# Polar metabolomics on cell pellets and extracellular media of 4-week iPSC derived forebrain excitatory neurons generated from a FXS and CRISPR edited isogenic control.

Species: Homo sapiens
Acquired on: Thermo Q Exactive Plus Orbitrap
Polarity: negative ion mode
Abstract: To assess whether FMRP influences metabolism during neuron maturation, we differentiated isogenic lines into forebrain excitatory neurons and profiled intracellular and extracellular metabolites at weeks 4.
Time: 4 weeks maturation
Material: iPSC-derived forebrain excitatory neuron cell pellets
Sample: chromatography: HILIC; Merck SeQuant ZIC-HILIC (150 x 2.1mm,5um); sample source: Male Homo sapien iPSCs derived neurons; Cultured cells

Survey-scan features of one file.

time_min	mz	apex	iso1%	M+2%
8.54	121.051	6.7e5	-	-
8.54	118.040	6.6e5	-	-
8.54	134.033	6.6e5	-	-
8.54	116.045	6.0e5	-	-
8.54	171.067	5.6e5	-	-
8.56	174.040	2.1e8	7	1
8.56	130.050	1.3e7	5	-
8.56	74.023	1.2e7	-	-
8.56	214.048	1.1e7	7	-
8.56	114.018	3.9e6	5	-
8.56	78.958	3.6e6	-	-
8.56	115.002	2.5e6	5	-
8.56	304.115	6.9e5	-	-
8.59	156.029	2.0e6	9	-
8.59	131.034	5.9e5	-	-
8.61	174.033	1.4e6	-	-
8.64	96.968	7.9e6	-	-
8.64	78.958	4.5e6	-	-
8.64	116.071	2.9e6	-	-
8.64	168.042	7.7e5	-	-
8.66	182.058	7.0e6	5	-
8.66	244.059	4.0e6	8	1
8.66	122.984	6.9e5	-	-
8.66	95.960	6.2e5	-	-
8.66	152.011	5.7e5	-	-
8.68	160.061	6.0e6	7	-
8.73	132.029	5.7e7	-	-
8.73	142.050	2.6e6	7	-
8.73	83.024	9.3e5	-	-
8.73	76.969	7.2e5	-	-
8.75	130.086	3.2e6	-	-
8.78	106.040	4.2e6	5	-
8.78	107.035	2.0e6	-	-
8.78	117.018	1.1e6	-	-
8.78	145.051	1.1e6	-	-
8.78	148.051	5.6e5	-	-
8.78	92.024	5.3e5	-	-
8.80	194.012	6.5e5	-	-
8.87	94.979	4.8e6	-	-
8.87	101.023	9.6e5	-	-
8.94	87.007	2.1e6	-	-
8.94	426.023	1.1e6	12	28
8.97	147.029	7.0e6	6	1
8.99	210.028	6.0e6	4	1
8.99	191.019	3.6e6	-	-
8.99	129.018	3.2e6	6	-
8.99	606.075	2.3e6	20	5
8.99	117.018	2.2e6	4	-
8.99	209.030	1.0e6	-	-
8.99	135.029	7.3e5	-	-
8.99	421.065	6.6e5	10	2
8.99	111.008	6.3e5	-	-
8.99	85.028	5.2e5	-	-
9.02	112.050	5.5e6	5	-
9.04	87.007	2.0e6	4	-
9.09	613.141	8.7e5	23	-
9.11	101.023	1.4e6	-	-
9.11	109.040	1.2e6	6	3
9.11	145.013	1.1e6	6	-
9.14	96.968	6.2e6	-	-
9.14	106.040	3.5e6	-	-
9.14	107.035	1.6e6	5	-
9.14	83.024	9.3e5	-	-
9.14	145.051	8.3e5	-	-
9.16	78.958	5.6e6	-	-
9.19	135.029	9.1e5	5	4
9.26	78.958	1.5e7	-	-
9.26	115.002	1.4e6	-	-
9.26	74.023	6.0e5	-	-
9.28	140.011	1.1e7	2	1
9.28	109.039	8.1e5	-	-
9.33	193.035	2.2e6	-	-
9.33	237.989	1.4e6	3	2
9.33	101.023	8.1e5	-	-
9.33	98.973	5.2e5	-	-
9.35	78.958	2.6e7	-	-
9.40	135.029	7.7e5	-	-
9.40	98.972	6.5e5	-	-
9.43	96.968	7.0e7	-	-
9.43	414.846	2.4e6	6	3
9.43	109.039	1.0e6	-	-
9.45	194.946	2.4e7	0	2
9.45	176.935	1.9e7	0	2
9.45	130.086	2.8e6	-	-
9.45	292.924	2.7e6	-	-
9.45	128.034	1.5e6	-	-
9.45	158.924	1.4e6	-	-
9.45	512.823	8.0e5	10	5
9.45	74.023	5.8e5	-	-
9.45	88.039	5.4e5	-	-
9.45	390.901	5.4e5	-	-
9.45	216.928	5.4e5	-	-
9.45	333.060	5.2e5	13	-
9.47	134.016	1.5e6	-	-
9.47	210.007	5.9e5	-	-
9.50	94.979	3.2e6	-	-
9.50	161.045	1.9e6	6	-
9.50	334.880	1.0e6	5	-
9.50	87.007	6.6e5	-	-
9.50	131.035	6.4e5	-	-
9.52	133.013	4.0e7	-	-
9.52	179.055	2.9e7	7	1
9.52	115.002	4.3e6	5	1
9.55	89.023	2.2e6	-	-
9.57	130.086	3.0e6	-	-
9.57	221.060	2.4e6	-	-
9.57	132.056	8.4e5	-	-
9.57	91.029	5.9e5	-	-
9.57	115.075	5.2e5	-	-
9.59	96.968	4.1e7	-	-
9.59	78.958	1.5e7	-	-
9.62	254.913	8.2e5	-	-
9.62	445.054	6.2e5	14	4
9.67	106.040	3.5e6	6	-
9.67	145.051	8.5e5	-	-
9.67	131.035	6.1e5	-	-
9.71	130.086	2.5e6	-	-
9.71	134.046	7.6e5	6	-
9.74	96.968	1.9e7	-	-
9.74	128.034	1.3e6	-	-
9.74	423.023	7.0e5	14	-
9.76	135.029	1.3e7	4	-
9.76	207.014	2.2e6	-	-
9.81	94.979	3.0e6	-	-
9.81	196.012	5.3e5	-	-
9.81	505.989	6.1e6	12	4
9.81	565.048	7.5e5	-	-
9.83	78.958	5.3e6	-	-
9.84	527.958	8.7e5	-	-
9.93	106.040	3.6e6	-	-
9.95	134.046	1.2e6	-	-
9.95	128.034	1.2e6	-	-
9.95	101.023	6.9e5	-	-
10.03	109.040	1.1e6	6	-
10.05	83.024	8.8e5	-	-
10.10	101.023	6.3e5	-	-
10.12	78.958	3.0e6	-	-
10.15	94.979	3.3e6	-	-
10.15	128.034	1.3e6	-	-
10.15	286.077	6.7e5	-	-
10.17	401.061	3.8e6	12	3
10.18	303.084	1.8e7	13	2
10.18	285.073	5.3e6	-	-
10.25	94.979	3.5e6	-	-
10.25	78.958	2.3e6	-	-
10.29	401.051	7.1e5	13	6
10.34	130.086	2.2e6	-	-
10.34	289.068	1.2e6	-	-
10.34	101.023	6.8e5	-	-
10.34	109.040	6.7e5	-	-
10.37	106.040	2.3e6	5	-
10.37	107.035	1.2e6	-	-
10.44	130.086	1.9e6	-	-
10.44	83.024	5.4e5	-	-
10.46	205.035	2.3e6	8	2
10.49	165.040	5.2e5	6	-
10.54	130.086	2.0e6	-	-
10.54	101.023	6.3e5	-	-
10.66	109.040	8.1e5	-	-
10.68	94.979	3.6e6	-	-
10.68	305.069	1.7e6	26	-
10.71	611.146	7.4e6	26	10
10.71	247.057	9.3e5	9	-
10.73	101.023	5.9e5	-	-
10.73	261.073	5.8e5	11	-
10.78	96.959	2.8e6	-	-
10.83	482.962	5.9e5	12	-
10.85	83.024	7.3e5	-	-
10.85	101.023	5.9e5	-	-
10.88	96.968	3.0e6	-	-
10.90	173.008	9.6e5	8	-
10.92	111.008	2.1e6	6	-
10.92	107.035	9.2e5	-	-
10.92	129.018	6.9e5	6	-
10.95	191.019	2.1e7	7	1
10.95	94.979	3.8e6	-	-
11.02	78.958	1.1e6	-	-
11.02	128.034	9.0e5	-	-
11.07	83.024	1.1e6	-	-
11.12	91.029	5.9e5	-	-
11.24	106.040	5.1e6	5	2
11.24	107.035	2.3e6	5	-
11.24	109.040	1.5e6	6	-
11.24	132.056	1.3e6	8	-
11.24	145.051	1.1e6	7	6
11.24	128.034	8.7e5	-	-
11.24	148.051	7.3e5	-	-
11.24	122.035	6.5e5	-	-
11.24	136.051	6.3e5	-	-
11.24	121.051	6.1e5	-	-
11.24	133.051	5.8e5	-	-
11.24	92.024	5.8e5	-	-
11.24	82.028	5.6e5	-	-
11.24	134.035	5.6e5	-	-
11.24	130.040	5.6e5	-	-
11.24	118.040	5.5e5	-	-
11.24	157.051	5.3e5	-	-
11.24	121.040	5.2e5	-	-
11.24	120.056	5.2e5	-	-
11.36	106.040	2.4e6	-	-
11.51	83.024	6.1e5	-	-
11.51	131.081	5.9e5	6	-
11.55	94.979	4.2e6	-	-
11.63	106.040	1.9e6	-	-
11.70	94.979	4.0e6	-	-
11.77	94.979	4.0e6	-	-
11.77	106.040	1.4e6	-	-
11.84	96.968	1.7e6	-	-
11.94	106.040	2.3e6	7	-
11.94	107.035	1.0e6	-	-
11.94	109.040	8.6e5	-	-
11.94	83.024	7.4e5	-	-
12.06	83.024	5.6e5	-	-
12.11	153.066	1.3e6	7	-
12.11	172.957	8.8e5	-	-
12.21	94.979	5.2e6	-	-
12.21	101.023	8.7e5	6	-
12.28	94.979	4.7e6	-	-
12.28	78.958	5.5e5	-	-
12.37	128.034	1.1e6	-	-
12.43	320.063	3.5e7	-	-
12.45	110.024	1.4e6	-	-
12.45	216.051	5.8e5	10	-
12.47	302.052	1.5e7	12	2
12.47	321.066	4.4e6	19	2
12.47	240.051	3.5e6	11	1
12.47	96.968	1.1e6	-	-
12.47	342.044	9.0e5	14	3
12.52	106.040	6.9e5	-	-
12.54	130.086	1.1e6	-	-
12.57	128.034	1.1e6	-	-
12.57	76.969	5.4e5	-	-
12.59	96.968	1.2e6	-	-
12.59	101.023	8.6e5	-	-
12.61	94.979	5.8e6	-	-
12.61	145.097	3.0e6	7	-
12.61	194.905	9.2e5	-	-
12.66	96.968	1.0e6	-	-
12.78	94.979	5.7e6	-	-
12.78	96.968	1.1e6	-	-
12.81	116.927	8.7e5	-	-
12.86	76.969	5.5e5	-	-
12.95	94.979	5.1e6	-	-
12.98	172.957	1.8e6	-	-
13.00	83.024	5.7e5	-	-
13.05	173.104	4.1e6	-	-
13.05	130.086	1.5e6	-	-
13.05	131.082	8.1e5	-	-
13.05	154.061	7.3e5	6	-
13.07	154.946	5.5e5	-	-
13.10	106.040	2.1e6	6	-
13.10	83.024	5.7e5	-	-
13.22	94.979	4.6e6	-	-
13.27	130.086	1.3e6	-	-
13.34	94.979	4.5e6	-	-
13.44	130.086	1.2e6	-	-
13.51	106.040	1.3e6	-	-
13.51	130.086	1.3e6	-	-
13.51	101.023	5.8e5	5	-
13.53	94.979	4.4e6	-	-
13.65	94.979	4.5e6	-	-
13.65	101.023	5.8e5	-	-
13.68	130.086	1.3e6	-	-
13.70	96.968	8.6e5	-	-
13.75	94.979	4.4e6	-	-
13.75	89.023	1.8e6	-	-
13.80	130.086	1.2e6	-	-
13.85	94.979	4.6e6	-	-
13.85	101.023	5.8e5	-	-
13.99	94.979	4.6e6	-	-
13.99	132.056	6.4e5	-	-
13.99	128.034	5.8e5	-	-
14.07	106.040	1.9e6	-	-
14.21	128.034	5.8e5	-	-
14.31	83.024	7.2e5	-	-
14.33	94.979	4.4e6	-	-
14.55	96.968	6.9e5	-	-
14.58	101.023	6.3e5	-	-
14.63	106.040	3.9e6	-	-
14.63	132.056	1.0e6	-	-
14.63	91.029	6.2e5	-	-
14.65	131.035	5.3e5	-	-
14.77	94.979	4.4e6	-	-
14.84	91.029	7.8e5	-	-
14.84	136.051	5.7e5	-	-
14.97	220.101	7.3e5	-	-
15.23	106.040	4.3e6	-	-
15.31	94.979	4.5e6	-	-
15.33	106.040	5.7e6	-	-
15.33	122.035	1.0e6	6	-
15.33	91.029	9.9e5	-	-
15.33	136.051	8.1e5	-	-
15.48	115.075	6.0e5	-	-
15.60	136.051	8.9e5	6	-
15.67	94.979	4.6e6	-	-
15.69	101.023	6.5e5	-	-
15.86	91.029	1.2e6	-	-
15.86	122.035	1.1e6	-	-
15.86	131.035	9.8e5	7	-
15.86	136.051	8.1e5	-	-
16.20	91.029	1.3e6	-	-
16.20	131.035	1.2e6	7	-
16.20	136.051	1.2e6	-	-
16.28	194.905	3.5e6	-	-
16.30	195.905	5.6e5	-	-
16.42	100.984	5.1e6	-	-
